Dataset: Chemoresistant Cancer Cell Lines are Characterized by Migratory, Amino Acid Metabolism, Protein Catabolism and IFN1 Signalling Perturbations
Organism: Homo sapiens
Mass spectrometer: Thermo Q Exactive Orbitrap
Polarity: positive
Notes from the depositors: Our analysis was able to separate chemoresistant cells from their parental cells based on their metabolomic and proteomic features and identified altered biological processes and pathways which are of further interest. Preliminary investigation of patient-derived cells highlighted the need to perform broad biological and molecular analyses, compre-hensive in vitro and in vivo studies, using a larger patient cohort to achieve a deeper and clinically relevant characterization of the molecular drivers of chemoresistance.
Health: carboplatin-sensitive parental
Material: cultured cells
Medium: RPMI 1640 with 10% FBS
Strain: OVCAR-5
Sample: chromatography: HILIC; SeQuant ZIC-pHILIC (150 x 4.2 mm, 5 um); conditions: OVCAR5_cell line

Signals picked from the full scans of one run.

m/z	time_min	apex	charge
174.0762	9.11	9.2e5	-
274.0247	9.11	8.7e5	-
166.9803	9.11	7.0e5	-
100.1121	9.11	6.4e5	-
272.2330	9.11	6.1e5	-
164.9815	9.13	1.1e6	-
145.0308	9.13	1.1e6	-
139.0424	9.14	1.2e6	-
186.1239	9.14	9.9e5	-
357.9165	9.14	8.7e5	-
215.0941	9.14	6.7e5	-
246.8760	9.14	5.9e5	-
145.0047	9.16	3.4e6	-
144.9977	9.16	2.8e6	-
146.9962	9.16	1.2e6	-
419.8383	9.16	7.3e5	-
235.9588	9.16	6.0e5	-
120.0656	9.16	5.7e5	-
395.2153	9.17	1.1e6	-
218.1024	9.17	1.0e6	-
144.1023	9.17	6.0e5	-
215.0486	9.19	1.6e6	-
330.9057	9.19	1.2e6	-
156.0656	9.19	9.9e5	-
90.0914	9.19	9.2e5	-
269.0208	9.19	6.9e5	-
233.9602	9.19	6.4e5	-
208.0638	9.20	1.1e6	-
232.1908	9.20	6.9e5	-
186.0763	9.20	6.5e5	-
141.1136	9.25	3.2e6	-
331.2540	9.25	1.0e6	-
145.0007	9.26	3.1e6	-
210.8989	9.26	1.6e6	-
375.2388	9.26	1.4e6	-
114.0357	9.28	2.3e6	-
388.9430	9.28	8.2e5	-
113.4531	9.28	5.9e5	-
349.2645	9.29	3.7e6	2
177.9863	9.29	1.3e6	-
